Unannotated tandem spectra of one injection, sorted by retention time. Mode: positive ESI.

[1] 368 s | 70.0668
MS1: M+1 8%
M/Z	Relative intensity [%]
40.9505	21
42.0350	50
43.0552	50
44.0513	21
47.1041	25
47.9567	21
50.1277	25
50.9860	21
52.9995	21
54.5141	21
55.6856	21
55.9786	21
56.1080	21
56.3071	21
56.4718	21
56.9183	21
58.2063	21
59.5803	21
62.8869	25
67.8341	25
68.0473	25
70.0676	100

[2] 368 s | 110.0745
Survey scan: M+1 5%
M/Z	Relative intensity [%]
41.0405	2
42.0341	4
43.0451	2
45.0626	2
45.9137	2
46.0719	2
49.0608	12
54.0358	6
56.0512	100
66.0348	21
67.0459	2
68.0519	2
69.0444	6
71.0913	2
73.0587	2
74.0700	2
81.0487	22
82.0552	45
83.0614	96
93.0470	26
94.0488	2
110.0757	16

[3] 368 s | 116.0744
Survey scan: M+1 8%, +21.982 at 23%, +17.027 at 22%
M/Z	Relative intensity [%]
41.0405	2
43.0580	3
53.0394	2
56.0512	2
68.0496	4
70.0665	100
83.0614	6

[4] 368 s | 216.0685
M/Z	Relative intensity [%]
40.9622	18
44.0504	100
70.0676	6
98.9843	9

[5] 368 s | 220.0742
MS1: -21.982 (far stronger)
M/Z	Relative intensity [%]
56.0501	67
57.0361	33
62.9929	33
71.0474	33
73.0287	67
74.0639	33
84.0454	33
87.9814	67
96.8690	33
98.9871	33
101.0263	67
109.0622	33
112.0366	33
115.9936	33
127.9124	33
131.0612	33
138.0592	33
158.0199	33
159.0532	33
163.0285	33
173.9949	33
177.0709	100

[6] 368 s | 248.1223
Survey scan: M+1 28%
M/Z	Relative intensity [%]
57.0563	5
58.0670	5
59.0781	5
60.0815	10
61.0088	5
65.9115	5
71.0605	5
82.9244	5
85.0287	100
86.1038	10
87.0257	5
99.1382	5
102.0559	5
102.9394	5
103.0407	10
104.0546	10
105.0231	5
110.0757	5
113.0654	5
129.0753	5
133.0103	5
144.1032	15

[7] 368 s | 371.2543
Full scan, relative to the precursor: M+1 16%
M/Z	Relative intensity [%]
46.0634	50
70.0665	75
111.0466	75
112.0931	50
129.0562	100
136.0683	50
140.0861	50
155.0903	50
157.1096	100
185.9867	50
194.0374	50
195.1195	50
207.0232	50
215.1452	100
254.1746	75
255.1546	50
266.1080	75
267.0075	50
312.2085	50
335.2378	50
353.2515	50
354.2294	75

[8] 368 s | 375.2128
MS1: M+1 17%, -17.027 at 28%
M/Z	Relative intensity [%]
70.0653	40
104.1120	30
115.0887	40
116.0738	40
126.1084	20
129.0594	20
130.0655	20
131.0917	10
133.1076	10
137.8479	10
169.0696	20
172.1129	30
178.1103	20
189.1413	20
198.0950	20
200.0939	20
211.1198	20
220.0730	30
286.9791	20
319.1676	20
357.2034	20
375.2157	100

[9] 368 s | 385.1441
M/Z	Relative intensity [%]
44.0485	2
65.0053	2
86.1012	5
88.0236	12
96.0409	2
97.0323	2
104.1148	2
134.0285	50
136.0667	100
137.0323	2
138.8529	2
146.0295	2
151.9907	2
174.1006	2
189.1355	2
250.0798	7
265.1071	5
266.1103	24
295.2032	5
325.0064	5
326.0104	13
367.1229	10

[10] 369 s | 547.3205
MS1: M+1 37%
M/Z	Relative intensity [%]
82.9462	50
88.0262	50
104.1019	50
120.9680	50
128.8902	50
134.0301	100
136.0650	50
155.0588	50
184.8672	50
190.9760	100
237.1306	50
240.1309	50
248.0703	50
256.1479	50
260.9907	50
266.1057	50
278.8571	50
280.1023	50
283.1825	50
294.1803	50
311.1888	50
365.1974	100

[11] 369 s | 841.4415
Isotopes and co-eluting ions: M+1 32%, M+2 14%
M/Z	Relative intensity [%]
547.3184	4
841.4413	100

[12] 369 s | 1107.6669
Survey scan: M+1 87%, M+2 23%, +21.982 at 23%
M/Z	Relative intensity [%]
47.9246	2
104.1077	4
194.1118	2
216.0739	2
252.0394	2
264.8898	4
288.6910	2
365.3828	2
396.2909	2
406.1234	2
450.3848	2
461.8078	2
519.5522	2
576.1411	2
597.4000	2
630.1603	2
683.0435	2
726.2838	4
758.2260	2
841.4373	85
1104.2500	4
1107.6525	100

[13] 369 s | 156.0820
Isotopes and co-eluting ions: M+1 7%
M/Z	Relative intensity [%]
56.0512	10
66.0371	2
68.0531	4
81.0475	8
82.0552	17
83.0640	61
93.0484	31
95.0655	7
110.0758	100

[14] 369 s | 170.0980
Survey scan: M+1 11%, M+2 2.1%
M/Z	Relative intensity [%]
56.0501	11
68.0508	7
81.0450	12
82.0539	5
83.0627	52
93.0470	14
95.0601	7
96.0712	33
97.0780	12
109.0783	15
110.0758	21
124.0902	100
125.0753	3

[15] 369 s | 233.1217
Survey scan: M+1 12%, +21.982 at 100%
M/Z	Relative intensity [%]
55.0550	11
56.0533	3
70.0665	3
72.0818	100
73.0299	3
74.0229	3
80.0536	3
81.0475	4
83.0640	5
84.0454	3
88.0420	3
95.0614	3
96.0740	5
97.0808	3
109.0827	4
116.0375	3
124.0886	14

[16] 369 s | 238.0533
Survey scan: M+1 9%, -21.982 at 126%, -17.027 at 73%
M/Z	Relative intensity [%]
41.0396	3
46.0634	3
56.0512	3
59.0511	9
62.0173	3
70.0641	3
72.0830	6
87.0466	6
109.0094	3
115.0420	9
116.9826	3
120.9696	6
125.0768	9
126.0564	9
131.0692	3
137.0850	3
146.0023	3
152.1536	3
152.9260	3
155.8614	3
177.0017	9
195.0096	100

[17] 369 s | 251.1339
M/Z	Relative intensity [%]
41.0405	4
58.9993	4
68.0496	4
76.0228	13
84.0480	100
85.0339	9
86.0634	9
96.0505	9
98.0678	9
102.0573	9
104.0761	9
105.0030	9
110.0743	9
114.0538	9
122.0292	9
130.0527	52
142.0356	22
152.0808	13
188.0971	9
196.9731	38
216.1008	9
223.9827	73

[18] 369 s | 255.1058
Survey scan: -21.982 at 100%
M/Z	Relative intensity [%]
43.0193	3
57.0372	3
73.0311	4
84.0480	7
98.9773	3
106.0323	8
109.9947	4
123.0591	100
126.0248	3
130.0608	3
152.0063	3
164.0421	4
192.0399	3

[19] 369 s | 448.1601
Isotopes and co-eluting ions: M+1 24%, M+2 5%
M/Z	Relative intensity [%]
66.9608	3
70.0665	3
85.1039	3
86.0973	7
96.0836	3
104.1120	17
104.8863	3
106.0511	3
112.0604	3
116.1481	3
149.0321	3
156.0773	3
158.1047	3
175.1332	3
191.0499	7
198.9802	7
209.1702	7
221.0290	45
259.1187	3
279.2609	3
280.1070	100
284.9875	3

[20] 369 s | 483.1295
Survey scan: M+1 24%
M/Z	Relative intensity [%]
86.1038	33
91.0649	33
101.9438	33
104.1163	33
159.0639	33
169.0916	33
182.0879	67
194.9429	33
204.1317	33
221.0311	33
222.0770	33
229.2718	33
241.8872	33
254.1433	33
258.1198	67
271.1710	33
280.1047	100
292.9932	33
296.0369	33
298.2487	33
327.1636	67
440.0479	67

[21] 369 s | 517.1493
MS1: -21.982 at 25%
M/Z	Relative intensity [%]
104.1091	12
221.0248	17
258.1220	2
280.1047	100
517.1558	6

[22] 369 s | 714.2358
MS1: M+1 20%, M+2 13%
M/Z	Relative intensity [%]
104.1106	8
111.0703	4
116.0708	4
137.0998	4
148.0729	4
196.9593	8
198.0990	4
221.0248	21
238.0535	4
260.0312	4
280.1023	100
281.8007	4
302.0982	4
317.8784	4
338.1880	4
384.0354	4
407.2260	4
436.0329	4
455.2116	4
457.1056	4
499.0867	13
517.1590	13

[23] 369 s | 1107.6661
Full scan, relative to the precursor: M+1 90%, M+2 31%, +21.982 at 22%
M/Z	Relative intensity [%]
157.1219	2
178.1272	2
239.2758	2
261.2110	2
280.1165	2
282.9248	2
320.7967	2
323.6625	2
349.3216	2
384.3384	2
437.4221	2
470.4828	2
475.0786	2
478.8046	2
482.8076	2
491.5644	2
498.1013	2
516.8107	2
536.2490	2
714.3424	3
892.1382	3
1107.6667	100

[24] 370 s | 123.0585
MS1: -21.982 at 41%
M/Z	Relative intensity [%]
41.0297	12
42.0368	51
44.0196	5
48.0346	5
48.9211	5
49.9199	5
52.0218	5
53.0404	17
59.0154	5
59.9987	5
61.0582	5
61.9244	5
68.0542	6
69.0187	6
78.0407	23
79.0433	6
80.0511	100
82.0565	6
96.0464	6
105.0476	6
106.0308	12
123.0575	17

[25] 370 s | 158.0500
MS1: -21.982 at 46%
M/Z	Relative intensity [%]
43.0183	100
53.0046	21
56.0491	14
57.0520	14
60.0455	35
70.0300	57
71.0143	14
74.0289	21
78.9496	14
82.0526	21
83.0640	48
84.0673	21
85.0689	45
88.0460	21
93.0470	21
95.0573	28
98.0288	14
99.0081	47
110.0743	83
111.0777	21
112.0813	35
113.0594	14

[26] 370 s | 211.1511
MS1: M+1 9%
M/Z	Relative intensity [%]
42.0368	5
44.0504	5
46.9730	2
56.0501	5
58.0681	10
67.0562	2
68.0531	5
72.0854	5
82.0641	5
84.0828	32
94.0692	5
96.0836	37
98.0998	13
100.1173	5
102.0559	12
108.0811	5
110.0994	15
122.1006	100
123.0887	5
124.1136	12
152.1345	46
167.1582	14

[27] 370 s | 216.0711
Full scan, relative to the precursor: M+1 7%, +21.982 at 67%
M/Z	Relative intensity [%]
44.0504	100
98.9871	4

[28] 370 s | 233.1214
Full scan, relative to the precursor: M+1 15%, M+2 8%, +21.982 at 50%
M/Z	Relative intensity [%]
55.0540	21
56.0512	3
57.0584	3
68.0519	3
70.0688	4
72.0818	100
74.0277	3
84.0467	3
88.0407	4
100.0400	3
116.0406	4
134.0513	3

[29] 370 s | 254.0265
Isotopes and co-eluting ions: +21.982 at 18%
M/Z	Relative intensity [%]
72.0818	27
76.0424	13
83.9771	13
103.0678	13
106.9953	13
110.0758	13
111.0792	27
118.9240	27
136.9353	100
161.9697	83
166.0317	13
173.0823	11
173.9079	11
180.8082	13
181.8490	11
192.9641	40
200.7744	13
208.0964	13
233.1653	13
234.8788	13
236.1859	13
237.1653	13

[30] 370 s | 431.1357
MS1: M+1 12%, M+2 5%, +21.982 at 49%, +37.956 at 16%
M/Z	Relative intensity [%]
44.0504	42
62.0616	38
173.0250	6
198.0575	37
216.0718	100

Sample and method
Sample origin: Homo sapiens
Mass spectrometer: ABI Sciex 6600 TripleTOF
Study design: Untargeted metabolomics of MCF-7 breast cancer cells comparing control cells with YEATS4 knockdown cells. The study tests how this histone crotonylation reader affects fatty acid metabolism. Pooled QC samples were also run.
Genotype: YEATS4 knockdown
Material: breast cancer cells
Strain: MCF-7
Run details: sample source: MCF-7 cell
Dataset: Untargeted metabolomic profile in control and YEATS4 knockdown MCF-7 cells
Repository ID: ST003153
